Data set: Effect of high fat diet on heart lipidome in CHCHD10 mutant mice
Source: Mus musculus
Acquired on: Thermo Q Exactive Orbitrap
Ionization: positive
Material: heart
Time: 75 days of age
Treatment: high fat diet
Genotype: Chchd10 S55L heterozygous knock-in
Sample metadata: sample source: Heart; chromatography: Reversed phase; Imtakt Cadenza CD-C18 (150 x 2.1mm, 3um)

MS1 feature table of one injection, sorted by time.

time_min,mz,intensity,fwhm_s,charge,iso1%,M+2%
23.21,864.7064,2.3e6,11,1,61,-
23.21,815.6954,2.0e6,11,-,-,-
23.21,890.7240,1.9e6,13,1,64,-
23.21,987.8760,1.3e6,14,-,-,-
23.21,838.6924,1.2e6,12,-,-,-
23.21,579.5262,1.2e6,19,1,36,-
23.21,948.8566,1.1e6,18,-,-,-
23.21,1189.7627,8.4e5,18,1,41,-
23.21,706.6692,7.6e5,7,1,52,-
23.21,662.9468,7.4e5,32,-,-,-
23.21,1187.7498,7.2e5,11,1,63,-
23.21,689.6427,6.2e5,9,1,55,-
23.21,636.5556,4.4e5,17,-,-,-
23.21,910.7472,4.4e5,18,-,-,-
23.21,906.8097,4.3e5,13,-,-,-
23.21,784.5835,3.9e5,21,-,-,-
23.21,622.6133,3.7e5,20,-,-,-
23.21,640.5866,3.6e5,12,1,55,-
23.21,933.7898,3.6e5,8,-,-,-
23.21,338.2764,3.4e5,9,-,-,-
23.21,637.5569,3.4e5,13,-,-,-
23.23,1058.8456,1.3e6,18,-,-,-
23.23,631.5626,6.6e5,23,-,-,-
23.23,957.8202,5.4e5,12,-,-,-
23.23,911.8000,4.9e5,18,-,-,-
23.23,710.6648,4.7e5,8,-,-,-
23.23,660.9517,4.5e5,37,-,-,-
23.23,676.9995,4.1e5,33,-,-,-
23.23,754.7275,3.7e5,7,-,-,-
23.23,835.6009,3.6e5,23,-,-,-
23.23,808.7019,3.4e5,11,-,-,-
23.25,842.7090,2.7e6,9,-,-,-
23.25,992.7687,2.5e6,8,1,83,-
23.25,724.7160,1.2e6,9,1,61,15
23.25,776.6748,7.9e5,11,1,68,-
23.25,982.8178,6.8e5,10,1,54,-
23.25,587.5393,4.5e5,18,1,46,-
23.25,808.7362,4.3e5,9,1,45,-
23.25,624.5062,3.4e5,12,-,-,-
23.25,680.6548,3.4e5,8,-,-,-
23.25,680.4791,3.3e5,17,-,-,-
23.25,604.6022,3.2e5,14,-,-,-
23.27,1032.8338,5.0e6,11,1,72,26
23.27,942.7528,3.9e6,17,1,78,-
23.27,838.7475,2.5e6,11,1,63,16
23.27,997.8669,8.5e5,8,-,-,-
23.27,758.5679,7.7e5,24,1,55,-
23.27,680.6904,7.3e5,8,1,52,-
23.27,663.9483,5.6e5,25,-,-,-
23.27,522.5603,4.9e5,7,1,49,-
23.27,1023.8827,4.7e5,7,1,64,-
23.27,822.7533,4.6e5,12,1,72,-
23.27,635.5413,4.5e5,19,-,-,-
23.27,956.7999,3.8e5,7,-,-,-
23.27,398.4350,3.7e5,6,-,-,-
23.27,550.6280,3.5e5,27,-,-,-
23.27,861.7358,3.3e5,12,-,-,-
23.29,712.6440,4.0e6,8,1,50,14
23.29,946.8419,2.1e6,18,1,72,-
23.29,960.8590,2.0e6,21,1,68,-
23.29,367.3354,1.9e6,7,1,27,-
23.29,986.8731,1.9e6,17,-,-,-
23.29,1070.8483,8.9e5,8,1,76,-
23.29,338.3410,8.2e5,36,1,26,-
23.29,834.7170,7.6e5,8,1,50,-
23.29,895.7392,6.5e5,11,-,-,-
23.29,834.7526,6.2e5,6,1,56,-
23.29,614.5709,5.9e5,17,1,39,-
23.29,727.6623,5.9e5,17,-,-,-
23.29,761.5865,5.3e5,8,-,-,-
23.29,638.5715,5.1e5,23,1,41,-
23.29,931.8091,5.0e5,18,-,-,-
23.29,782.5698,5.0e5,25,-,-,-
23.29,849.7709,4.6e5,10,-,-,-
23.29,902.8172,4.5e5,8,-,-,-
23.29,836.6124,3.9e5,23,-,-,-
23.29,858.7240,3.5e5,11,-,-,-
23.29,752.5594,3.5e5,20,-,-,-
23.29,473.3985,3.4e5,21,-,-,-
23.29,766.5792,3.4e5,19,-,-,-
23.29,782.7218,3.3e5,10,-,-,-
23.29,731.6043,3.2e5,15,-,-,-
23.31,916.7395,2.6e6,8,1,68,-
23.31,942.8082,1.7e6,26,1,77,-
23.31,940.7946,1.7e6,20,1,53,-
23.31,885.7886,1.7e6,10,1,72,22
23.31,895.8134,1.4e6,12,1,49,-
23.31,802.6904,7.1e5,12,1,51,-
23.31,1035.8508,6.9e5,14,-,-,-
23.31,794.6451,5.9e5,10,-,-,-
23.31,632.5280,5.7e5,29,-,-,-
23.31,967.8121,4.9e5,20,-,-,-
23.31,1004.9216,4.6e5,6,-,-,-
23.31,948.9660,4.2e5,7,-,-,-
23.31,933.8309,4.0e5,19,-,-,-
23.31,846.2914,3.3e5,18,-,-,-
23.31,738.0580,3.2e5,24,1,74,-
23.33,856.7222,1.8e6,13,-,-,-
23.33,870.6950,7.0e5,7,1,68,-
23.33,1059.8525,6.4e5,14,-,-,-
23.33,802.7636,5.8e5,10,1,79,-
23.33,772.2728,3.2e5,17,-,-,-
23.35,837.5207,4.5e6,8,1,43,14
23.37,724.6805,8.4e5,8,1,55,-
23.37,996.8358,6.1e5,12,1,84,-
23.37,1018.7805,5.0e5,12,-,-,-
23.37,607.5643,3.8e5,20,-,-,-
23.37,970.8259,3.3e5,11,-,-,-
23.39,1046.8506,1.2e6,10,1,76,35
23.39,726.6585,1.0e6,16,-,-,-
23.39,857.7248,1.0e6,14,-,-,-
23.39,412.4506,7.1e5,7,-,-,-
23.39,698.6643,6.9e5,10,1,62,-
23.39,691.6587,6.2e5,8,-,-,-
23.39,664.7316,5.1e5,8,1,60,-
23.39,828.7789,3.9e5,10,1,66,-
23.39,768.7428,3.8e5,7,-,-,-
23.39,924.8012,3.2e5,6,-,-,-
23.40,752.6745,2.4e6,13,1,49,-
23.40,912.7628,1.3e6,10,1,53,-
23.40,738.7313,6.9e5,10,1,51,-
23.40,847.6791,4.3e5,16,-,-,-
23.40,694.7062,3.8e5,8,1,56,-
23.40,808.6598,3.6e5,7,-,-,-
23.40,821.6626,3.3e5,16,-,-,-
23.42,665.6429,1.1e6,8,1,55,-
23.42,1084.8654,8.9e5,11,1,62,32
23.42,875.7686,4.4e5,10,-,-,-
23.42,950.8142,3.8e5,5,-,-,-
23.42,938.8187,3.7e5,7,-,-,-
23.44,781.6482,2.8e6,8,1,70,24
23.44,1022.8511,1.4e6,11,1,59,27
23.44,902.7839,8.4e5,10,1,43,-
23.44,968.8192,4.9e5,18,-,-,-
23.44,986.8156,4.6e5,6,1,90,-
23.44,927.8109,4.1e5,7,-,-,-
23.44,692.6613,3.7e5,8,-,-,-
23.44,706.7055,3.2e5,7,-,-,-
23.44,928.8021,3.2e5,10,-,-,-
23.46,897.7606,3.1e6,12,1,30,-
23.46,778.6906,2.5e6,13,1,65,-
23.46,988.8893,9.0e5,14,1,64,25
23.46,792.5527,8.0e5,31,1,46,-
23.46,936.8005,7.8e5,6,-,-,-
23.46,964.8339,7.7e5,6,1,61,-
23.46,1028.8621,7.2e5,7,1,86,-
23.46,647.6324,7.1e5,10,-,-,-
23.46,744.5524,5.4e5,20,-,-,-
23.46,878.7783,5.1e5,18,-,-,-
23.46,900.8015,5.0e5,12,-,-,-
23.46,661.9506,4.2e5,29,-,-,-
23.46,591.5344,3.9e5,19,-,-,-
23.46,621.6171,3.5e5,6,-,-,-
23.46,269.2258,3.5e5,5,-,-,-
23.46,639.6271,3.5e5,5,-,-,-
23.46,1077.9270,3.3e5,6,-,-,-
23.48,994.7838,5.7e6,11,1,75,-
23.48,1020.7983,1.8e6,10,1,82,-
23.48,1002.9033,1.5e6,14,1,75,-
23.48,950.7281,5.9e5,12,-,-,-
23.48,904.7945,5.7e5,16,-,-,-
23.48,1051.9128,5.4e5,6,-,-,-
23.48,1014.8489,5.0e5,11,-,-,-
23.48,910.7856,4.2e5,11,-,-,-
23.48,1025.8971,4.1e5,8,-,-,-
23.48,1002.8469,3.8e5,12,1,77,-
23.50,871.7432,2.9e6,12,-,-,-
23.50,901.7809,1.2e6,16,-,-,-
23.50,976.8865,1.0e6,13,1,85,24
23.50,962.8720,8.8e5,24,1,66,-
23.50,900.7110,6.4e5,13,-,-,-
23.50,949.8614,5.9e5,30,1,59,-
23.50,873.6923,5.5e5,25,-,-,-
23.50,915.6810,3.6e5,10,1,77,-
23.50,852.7627,3.6e5,23,1,53,-
23.50,848.8059,3.3e5,8,-,-,-
23.52,866.7785,4.2e6,11,1,55,19
23.52,1010.8489,2.3e6,12,1,70,30
23.52,804.7068,2.2e6,12,1,53,-
23.52,830.7216,1.3e6,13,1,69,-
23.52,1060.8647,1.3e6,11,1,91,34
23.52,856.7382,1.3e6,11,-,-,-
23.52,752.7474,8.3e5,8,-,-,-
23.52,1026.9024,5.8e5,6,-,-,-
23.52,737.0563,5.2e5,29,-,-,-
23.52,708.7213,4.1e5,10,-,-,-
23.52,712.6799,3.8e5,8,1,61,-
23.52,529.4393,3.6e5,24,-,-,-
23.52,501.4078,3.4e5,23,-,-,-
23.52,837.7720,3.2e5,6,-,-,-
23.54,373.2367,4.3e5,7,-,-,-
23.54,482.4046,4.1e5,29,-,-,-
23.56,885.6709,4.7e6,8,1,68,17
23.56,907.7248,3.4e6,8,1,67,30
23.56,951.7972,2.7e6,10,1,35,-
23.56,964.8096,2.5e6,7,1,77,-
23.56,713.5492,2.5e6,7,1,49,-
23.56,936.7770,1.9e6,7,1,83,-
23.56,603.4398,1.6e6,8,1,46,-
23.56,645.4869,1.4e6,8,1,42,-
